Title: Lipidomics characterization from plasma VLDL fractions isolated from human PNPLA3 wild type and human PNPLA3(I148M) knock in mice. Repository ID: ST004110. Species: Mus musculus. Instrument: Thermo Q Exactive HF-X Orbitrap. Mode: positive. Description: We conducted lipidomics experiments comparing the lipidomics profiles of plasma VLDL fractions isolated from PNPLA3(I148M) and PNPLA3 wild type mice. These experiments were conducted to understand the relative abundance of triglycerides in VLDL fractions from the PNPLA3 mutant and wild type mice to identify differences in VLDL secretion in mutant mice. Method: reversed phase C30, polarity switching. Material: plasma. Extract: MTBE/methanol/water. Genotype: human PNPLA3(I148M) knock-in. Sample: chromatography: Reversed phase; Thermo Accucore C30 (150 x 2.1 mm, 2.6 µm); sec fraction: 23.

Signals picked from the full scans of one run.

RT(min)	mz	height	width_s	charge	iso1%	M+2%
0.88	353.9360	8.1e5	37	-	-	-
0.99	202.1801	7.4e5	5	1	10	-
1.01	217.1046	1.0e7	6	1	8	1
1.01	261.1307	2.9e6	5	1	12	-
1.01	305.1568	1.2e6	5	1	10	-
1.01	344.2277	1.1e6	6	1	17	-
1.01	300.2015	8.9e5	7	1	14	-
1.01	327.2503	8.7e5	14	1	18	-
1.01	388.2539	8.6e5	6	1	15	-
1.04	239.1490	1.5e6	14	1	11	-
1.04	256.1753	8.2e5	13	1	10	-
1.05	212.1492	6.9e5	14	-	-	-
1.07	239.1114	8.5e5	13	1	8	-
1.10	215.1254	3.8e6	11	1	10	-
1.14	257.1358	4.2e6	9	1	12	1
1.14	229.1410	3.0e6	10	1	11	-
1.14	273.1670	2.2e6	10	1	11	-
1.14	233.0784	1.2e6	13	1	11	-
1.17	252.1806	7.4e5	12	-	-	-
1.17	315.1776	6.1e5	12	-	-	-
1.19	299.1100	1.3e7	10	1	14	2
1.19	261.1096	5.3e6	13	1	14	-
1.19	224.1856	1.5e6	10	1	11	29
1.19	251.1855	8.7e5	11	1	13	-
1.19	254.1362	7.0e5	10	1	12	-
1.20	277.1281	2.7e6	10	1	13	3
1.20	207.1591	2.3e6	11	1	12	-
1.20	294.1545	1.9e6	10	1	12	-
1.20	322.1858	1.3e6	11	1	14	-
1.20	235.1540	7.4e5	11	-	-	-
1.25	250.1777	6.4e5	14	-	-	-
1.26	228.1958	1.4e6	13	1	12	-
1.26	207.1702	9.2e5	11	1	9	-
1.26	279.0932	8.7e5	9	1	21	-
1.32	317.1358	1.0e6	12	1	19	-
1.35	299.1827	8.6e5	10	1	15	-
1.38	225.1961	1.0e6	7	1	15	-
1.38	249.2060	7.9e5	6	1	13	-
1.40	244.2060	7.9e6	5	1	19	1
1.40	315.1220	6.9e5	11	1	24	-
1.41	337.1045	4.7e6	9	1	21	3
1.41	332.1491	1.3e6	10	1	22	-
1.46	343.2954	6.5e5	7	1	21	-
1.47	301.2849	1.7e6	8	1	19	-
1.47	288.2896	6.4e5	13	1	21	-
1.49	272.2583	6.8e5	10	1	20	-
1.59	230.2479	1.5e6	10	1	15	-
1.61	304.2998	1.6e6	12	1	22	-
1.61	403.3895	1.0e6	9	1	27	-
1.61	358.9799	8.7e5	9	1	13	61
1.62	306.2637	2.5e6	8	1	18	2
1.68	264.1746	7.8e5	7	1	24	-
1.71	429.4052	9.5e5	11	1	26	-
1.79	365.1359	6.3e6	10	1	21	3
1.79	360.1804	2.5e6	10	1	23	-
1.79	343.1539	1.8e6	10	1	23	3
1.79	388.2117	1.1e6	10	1	24	-
1.86	291.2317	6.1e5	10	1	17	-
1.88	267.1719	3.4e6	9	1	15	-
1.92	455.4209	7.4e5	13	1	27	-
1.98	329.3162	8.8e5	10	1	20	-
2.01	279.1591	2.7e6	9	1	17	-
2.01	301.1410	6.5e5	9	1	22	-
2.10	431.4209	1.2e7	9	1	28	4
2.19	258.2791	1.1e6	12	1	17	-
2.24	332.3310	2.3e6	13	1	24	3
2.27	457.4365	1.0e7	15	1	31	5
2.39	387.3945	9.0e5	10	1	25	-
2.42	353.9360	1.2e6	229	-	-	-
2.56	413.4102	8.8e5	30	1	27	-
2.76	330.3366	1.1e6	7	1	22	-
2.98	356.3522	9.0e5	8	1	15	-
3.04	459.4521	8.9e6	10	1	29	4
3.17	496.3398	2.0e6	10	1	25	5
3.35	529.3996	3.0e7	10	1	29	6
3.35	528.3934	1.9e6	11	-	-	-
3.35	464.3583	1.7e6	12	1	23	-
3.47	588.4473	9.4e5	8	1	35	8
3.49	487.3524	1.8e6	10	1	27	4
3.53	544.4212	1.5e6	9	1	34	7
3.59	500.3948	2.3e6	8	1	31	7
3.64	456.3685	2.3e6	8	1	30	6
3.65	654.3324	7.2e5	12	1	39	7
3.68	412.3421	1.4e6	8	1	24	-
3.81	636.4240	1.2e6	20	-	-	-
4.13	358.3678	9.4e5	7	1	20	-
4.23	312.3623	6.4e5	12	1	22	-
4.31	284.2947	1.3e6	180	1	20	-
4.86	354.3001	7.6e5	10	1	25	-
4.88	540.4474	8.2e5	194	-	-	-
4.91	524.3714	1.4e6	11	1	31	5
5.30	382.4406	1.5e6	86	-	-	-
6.43	284.2947	2.4e6	10	1	19	-
6.67	628.4998	6.2e5	198	-	-	-
6.77	496.4210	7.6e5	193	-	-	-
6.77	584.4737	7.1e5	198	1	35	-
6.78	556.4423	6.6e5	270	1	37	-
6.78	702.5369	6.2e5	230	1	43	13
6.83	391.2842	3.2e6	10	1	27	-
6.83	413.2662	2.2e6	9	1	24	-
6.92	658.5104	8.5e5	236	-	-	-
6.93	393.2978	8.5e5	6	1	23	-
7.22	452.3947	6.3e5	217	-	-	-
7.31	718.6467	9.0e5	45	-	-	-
7.31	746.6799	7.9e5	46	1	49	17
7.31	721.5857	6.9e5	47	-	-	-
7.32	701.6197	1.7e7	46	1	49	-
7.32	723.6015	7.2e6	48	1	47	14
7.32	789.6834	1.2e6	46	1	49	15
7.32	699.6042	9.5e5	47	1	50	-
7.32	745.6574	6.6e5	47	-	-	-
7.37	681.6510	6.8e6	45	1	44	11
7.65	312.3259	9.8e5	6	1	20	-
8.00	338.3416	1.6e6	156	-	-	-
9.66	469.3291	8.3e5	7	1	34	-
9.66	447.3466	7.7e5	7	1	26	-
9.67	466.5349	6.4e5	7	1	33	-
10.26	657.5935	2.5e6	42	1	50	23
10.26	679.5754	1.5e6	43	1	44	13
10.28	393.3390	1.2e6	6	-	-	-
10.37	637.6247	6.1e5	39	-	-	-
10.50	801.5988	6.8e5	10	1	51	14
10.51	493.4731	6.6e5	234	-	-	-
10.60	701.5635	1.2e6	11	1	36	9
10.60	804.5547	6.1e5	12	1	48	-
10.75	683.6092	6.1e5	46	1	61	-
10.94	830.5703	8.4e5	11	1	54	-
10.96	801.5988	7.0e5	11	1	48	19
10.99	780.5545	7.3e5	12	1	47	14
11.22	756.5546	2.4e6	19	1	45	13
11.25	689.5595	6.2e5	10	1	44	-
11.26	494.5662	2.5e6	8	1	41	8
11.36	806.5702	2.0e6	12	1	53	19
11.52	780.5546	1.4e6	11	1	49	-
11.58	782.5700	3.3e6	12	1	46	13
11.80	209.1007	6.0e5	268	-	-	-
11.92	744.5545	7.4e5	11	1	43	-
11.95	756.5545	1.8e6	10	1	51	14
12.01	685.6247	2.6e7	29	-	-	-
12.05	702.6517	4.0e6	28	1	45	11
12.05	730.6817	7.7e5	13	-	-	-
12.06	686.6280	1.2e7	29	-	-	-
12.15	687.6350	6.9e6	25	1	39	9
12.15	705.5834	1.5e6	15	-	-	-
12.15	770.6901	8.9e5	18	1	46	-
12.17	743.6776	9.6e5	21	1	72	-
12.18	859.7613	8.7e5	16	1	59	-
12.20	707.6066	2.0e7	22	1	48	12
12.20	729.6620	2.7e6	20	1	38	-
12.21	703.5756	1.2e7	14	1	45	-
12.21	773.6884	4.2e6	28	1	56	15
12.21	745.6961	8.7e5	26	1	41	-
12.21	201.6378	7.7e5	12	-	-	-
12.23	806.5702	8.1e7	12	1	52	15
12.23	828.5519	3.3e6	11	1	59	14
12.23	667.6137	1.5e6	29	-	-	-
12.23	709.6920	6.1e5	19	-	-	-
12.24	665.6560	7.1e6	25	1	48	12
12.24	725.5564	6.6e5	6	1	36	-
12.25	376.3954	7.8e6	7	1	28	5
12.27	303.1175	6.2e5	42	-	-	-
12.28	832.5856	1.3e7	9	1	54	17
12.30	239.1114	5.4e6	15	-	-	-
12.30	760.6295	4.3e6	6	1	47	15
12.30	225.0958	2.7e6	15	-	-	-
12.30	668.6173	8.1e5	28	-	-	-
12.31	738.6476	1.3e8	8	1	45	11
12.31	267.1063	6.3e6	14	1	11	-
12.31	253.0906	5.6e6	14	1	9	-
12.31	521.5046	6.9e5	213	-	-	-
12.34	737.6414	5.1e6	9	-	-	-
12.36	759.5881	3.6e7	7	1	43	10
12.36	570.5475	2.6e7	6	1	39	8
12.36	369.3515	1.1e7	8	1	30	5
12.36	764.5440	3.2e6	7	1	46	11
12.36	569.5414	1.5e6	7	-	-	-
12.36	745.6563	9.6e5	16	1	59	-
12.37	742.5614	6.6e6	6	1	41	11
12.37	830.6248	1.2e6	6	1	50	-
12.42	610.1846	2.8e6	6	1	53	39
12.42	732.5542	2.2e6	12	1	43	12
12.46	764.5219	1.9e6	8	1	53	16
12.58	782.5704	9.9e7	10	1	49	13
12.58	804.5519	2.4e6	9	1	48	-
12.65	808.5856	1.3e7	12	1	50	15
12.76	723.6023	8.3e6	52	1	51	15
12.79	758.4894	1.3e6	11	1	43	-
12.79	758.5057	8.8e5	11	1	59	-
12.80	780.5518	7.0e6	9	1	48	-
12.80	789.6835	1.1e6	13	-	-	-
12.82	758.5703	1.9e8	11	1	47	13
12.82	745.6570	1.1e6	12	1	55	13
12.82	705.5902	7.1e5	12	1	39	-
12.88	837.5912	8.7e5	15	1	54	-
12.89	751.5185	5.3e6	26	1	49	-
12.89	723.5133	1.8e6	22	-	-	-
12.89	707.4920	1.4e6	13	1	33	-
12.89	740.5234	8.9e5	7	1	43	-
12.90	784.5855	1.8e7	12	1	46	13
12.90	522.5977	1.3e7	7	1	39	7
12.90	663.4544	9.7e6	19	1	43	10
12.90	747.5236	1.5e6	14	1	71	30
12.90	726.4634	1.2e6	20	1	47	15
12.94	680.4810	7.5e6	20	1	49	11
12.94	685.4362	3.6e6	19	1	48	11
12.94	724.5176	8.5e5	20	1	26	-
12.99	801.4957	7.0e5	19	1	51	-
13.10	820.5886	7.7e5	10	1	44	20
13.17	765.6070	6.3e5	6	-	-	-
13.19	753.6142	3.1e8	10	1	46	12
13.19	752.6084	2.0e7	10	-	-	-
13.19	775.5956	1.3e7	8	1	44	11
13.19	764.6030	1.4e6	7	2	75	-
13.19	774.5909	8.4e5	9	-	-	-
13.19	776.0979	7.1e5	7	-	-	-
13.20	789.6834	1.3e6	11	-	-	-
13.20	751.5996	8.4e5	9	-	-	-
13.20	627.5343	6.6e5	7	-	-	-
13.22	904.5914	2.1e6	7	1	49	19
13.22	753.5497	1.3e6	9	-	-	-
13.22	745.6575	1.2e6	13	1	52	-
13.22	753.5118	6.4e5	10	-	-	-
13.23	746.5690	6.7e5	15	1	59	-
13.24	790.6878	6.4e5	11	1	25	-
13.26	784.5856	1.2e7	12	1	50	16
13.26	729.6607	7.0e5	17	1	47	-
13.27	792.5906	9.2e5	12	-	-	-
13.33	810.5998	1.2e6	19	1	48	16
13.36	766.5754	7.8e5	12	1	44	-
13.39	772.5854	6.7e5	22	-	-	-
13.50	668.6192	7.3e5	8	1	39	-
13.51	711.5671	4.5e6	7	1	44	9
13.51	796.5858	1.4e6	11	1	59	-
13.67	684.2039	1.4e7	7	1	65	47
13.70	536.6134	6.3e5	7	1	46	-
13.72	768.5909	1.3e6	12	1	46	14
13.73	772.5858	1.9e6	12	1	50	16
13.76	794.6063	9.2e5	15	1	51	13
13.82	713.6561	1.3e6	16	1	58	-
13.82	735.6375	1.1e6	17	1	52	-
13.97	834.6018	2.0e7	11	1	53	16
14.00	731.6071	1.4e6	10	1	43	13
14.04	734.5703	6.4e6	12	1	44	12
14.12	760.5861	5.2e7	13	1	48	12
14.12	782.5682	1.5e6	13	1	46	-
14.27	792.5541	8.0e5	7	1	44	-
14.31	537.3952	1.0e6	7	1	35	-
14.33	532.4399	7.1e5	7	1	36	-
14.37	810.6016	5.1e7	11	1	52	15
14.37	832.5831	1.2e6	11	1	52	-
14.47	1021.8317	9.0e5	12	1	72	38
14.49	1071.9399	2.3e6	9	1	86	28
14.49	1000.9025	2.1e6	9	1	72	25
14.49	1027.9136	1.3e6	11	1	72	-
14.49	1042.9279	9.1e5	11	1	71	-
14.50	550.6290	4.4e7	7	1	42	8
14.50	983.8761	2.9e7	9	1	70	38
14.50	1005.8578	1.6e7	11	1	71	24
14.53	963.9073	5.5e6	9	1	65	22
14.60	786.6017	6.7e7	11	1	49	13
14.60	808.5836	1.8e6	12	1	47	-
14.63	227.0703	7.8e5	460	-	-	-
14.65	768.5548	1.5e6	7	1	43	16
15.01	758.2227	1.5e7	6	1	73	59
15.02	785.2333	8.2e5	6	1	74	56
15.02	215.1254	7.8e5	455	-	-	-
15.04	812.6171	5.0e6	13	1	57	14
15.07	776.5595	6.1e5	8	1	49	-
15.23	746.6068	6.4e5	18	1	61	-
15.37	778.5758	6.4e5	8	1	53	-
15.50	800.6172	1.2e6	12	1	53	14
15.59	636.5569	6.0e5	7	1	44	-
15.65	785.6538	1.2e6	11	1	49	14
15.74	225.1710	4.4e6	498	-	-	-
15.77	762.6013	1.1e6	13	1	49	-
15.81	759.6382	7.5e5	11	1	47	-
15.81	663.5803	6.4e5	11	1	51	-
15.87	788.6171	7.1e6	13	1	47	14
15.87	811.6694	2.7e6	11	1	53	15
15.93	605.5840	1.6e6	6	1	44	-
15.93	610.5403	1.3e6	5	1	38	-
16.03	578.6604	9.4e5	8	1	48	-
16.15	785.6536	8.8e5	12	1	47	18
16.17	832.2414	1.0e7	6	1	83	69
16.17	859.2523	9.7e5	6	1	86	74
16.30	814.6324	6.0e5	13	1	53	-
16.39	799.6695	7.0e5	11	1	53	21
16.98	906.2604	8.2e6	6	1	87	76
16.99	813.6853	1.1e7	10	1	53	16
16.99	933.2714	7.3e5	6	1	90	77
17.11	691.6118	3.1e6	8	1	48	13
17.11	686.6570	2.7e6	7	1	44	11
17.11	669.6299	1.8e6	8	1	51	-
17.11	649.6612	1.0e6	8	1	46	-
17.11	757.6938	9.3e5	7	1	49	-
17.11	369.3516	7.8e5	11	1	28	-
17.13	671.6421	8.4e5	8	1	45	-
17.23	787.6695	5.7e6	10	1	48	21
17.36	246.1014	6.2e5	464	-	-	-
17.61	980.2789	7.2e6	5	1	92	83
17.66	961.8316	9.4e5	7	1	67	21
17.66	939.8494	8.8e5	7	1	70	45
17.82	801.6850	1.3e6	11	1	45	15
17.95	967.8810	3.2e6	7	1	64	54
17.95	989.8629	3.1e6	7	1	70	23
17.95	947.9123	8.8e5	8	1	78	26
17.98	648.6294	7.4e5	5	1	55	-
18.14	1054.2979	5.6e6	5	1	104	100
18.33	815.7003	2.4e6	12	1	55	16
18.47	989.8626	5.8e6	8	1	70	23
18.47	1055.9450	6.9e5	7	1	84	29
18.48	967.8809	5.5e6	7	1	72	50
18.48	947.9120	1.3e6	7	1	70	23
18.48	984.9064	1.0e6	5	1	76	33
18.57	1128.3171	4.5e6	6	1	113	107
18.89	355.2817	8.1e5	354	-	-	-
18.94	209.1762	1.4e6	766	-	-	-
19.10	650.6450	8.3e5	5	1	51	-
19.13	940.7400	1.9e6	6	1	63	23
19.17	990.7553	7.7e5	6	1	70	34
19.29	812.6557	7.4e5	6	1	56	-
19.36	916.7397	1.2e6	11	1	71	22
19.36	971.7105	1.1e6	6	1	76	28
19.37	966.7553	4.8e6	6	1	66	23
19.40	1016.7714	9.1e5	5	1	82	34
19.52	788.8954	8.2e5	6	1	60	-
19.58	947.7109	2.3e6	6	1	72	24
19.59	942.7554	1.1e7	6	1	67	24
19.59	992.7712	6.9e6	5	1	69	27
19.59	1013.7925	1.0e6	5	1	64	30
19.61	997.7266	1.4e6	5	1	66	21
19.61	866.7241	8.1e5	11	1	57	19
19.64	408.3085	1.2e6	285	-	-	-
19.70	679.5756	6.6e5	234	-	-	-
19.71	893.7431	8.4e5	10	-	-	-
19.80	968.7713	1.6e7	5	1	69	25
19.80	918.7555	6.0e6	13	1	64	24
19.80	973.7265	3.3e6	6	1	66	26
19.80	1039.8087	1.7e6	4	1	59	23
19.80	923.7108	1.4e6	14	1	70	-
19.80	989.7932	6.3e5	5	1	64	22
19.89	868.7396	1.5e6	11	-	-	-
19.92	892.7400	1.4e6	9	-	-	-
19.94	942.7553	8.5e5	7	1	85	-
20.00	944.7713	2.6e7	6	1	69	25
20.00	949.7265	4.9e6	6	1	70	22
20.00	1015.8086	2.5e6	5	1	64	25
20.11	994.7867	5.2e6	6	1	77	31
20.11	895.7588	3.0e6	9	-	-	-
20.11	999.7419	7.6e5	6	1	75	34
20.11	900.7145	6.6e5	8	1	40	-
20.12	868.7397	2.5e6	8	1	66	-
20.13	918.7556	2.0e6	7	1	71	-
20.13	842.7238	7.4e5	7	1	57	-
20.15	968.7710	2.8e6	5	1	70	-
20.18	818.7238	1.2e6	16	1	61	-
20.24	792.7088	6.9e5	9	1	57	-
20.25	849.6945	7.3e5	16	1	64	-
20.29	970.7865	1.8e7	6	1	70	27
20.29	870.7552	1.4e7	7	1	58	19
20.29	844.7394	4.0e6	17	1	63	18
20.29	875.7108	2.2e6	8	1	63	26
20.29	975.7421	2.1e6	6	1	69	23
20.29	941.7920	1.2e6	8	1	75	-
20.31	894.7552	1.1e7	7	1	64	-
20.31	899.7106	1.7e6	10	1	63	-
20.31	1041.8246	1.4e6	6	1	73	31
20.31	965.7922	9.0e5	7	1	64	-
20.32	997.8029	7.5e5	18	-	-	-
20.34	944.7706	4.7e6	7	1	72	-
20.34	949.7264	6.1e5	6	1	69	-
20.37	896.7702	2.0e7	11	1	66	22
20.37	967.8070	1.8e6	10	1	77	26
20.38	901.7255	3.4e6	9	1	60	21
20.38	250.1777	8.3e5	304	-	-	-
20.44	868.7388	9.2e5	6	1	55	-
20.47	951.7416	5.3e6	6	1	55	23
20.48	946.7863	5.1e7	5	1	70	24
20.48	1017.8236	3.3e6	7	1	72	28
20.48	996.8008	1.1e6	6	1	76	-
20.48	908.7709	7.5e5	11	1	82	-
20.48	832.7391	6.0e5	7	1	66	-
20.50	920.7708	6.2e7	6	1	66	25
20.50	870.7550	1.9e7	7	1	62	21
20.50	991.8078	4.3e6	6	1	77	32
20.50	875.7107	2.1e6	9	1	59	-
20.50	941.7920	1.7e6	6	1	60	20
20.50	230.1872	6.0e5	6	-	-	-
20.51	925.7258	6.2e6	6	1	66	-
20.51	968.9155	7.1e5	6	1	78	-
20.51	941.7028	6.9e5	6	-	-	-
20.57	858.7553	1.9e6	8	1	61	24
20.57	884.7705	1.3e6	7	1	47	16
20.57	255.1061	7.3e5	154	-	-	-
20.61	844.7392	1.1e6	7	-	-	-
20.61	371.2768	8.8e5	286	-	-	-
20.66	922.7867	3.6e7	8	1	67	22
20.66	927.7419	4.6e6	8	1	65	27
20.66	993.8242	2.7e6	7	1	71	28
20.67	901.7261	5.3e6	6	1	65	-
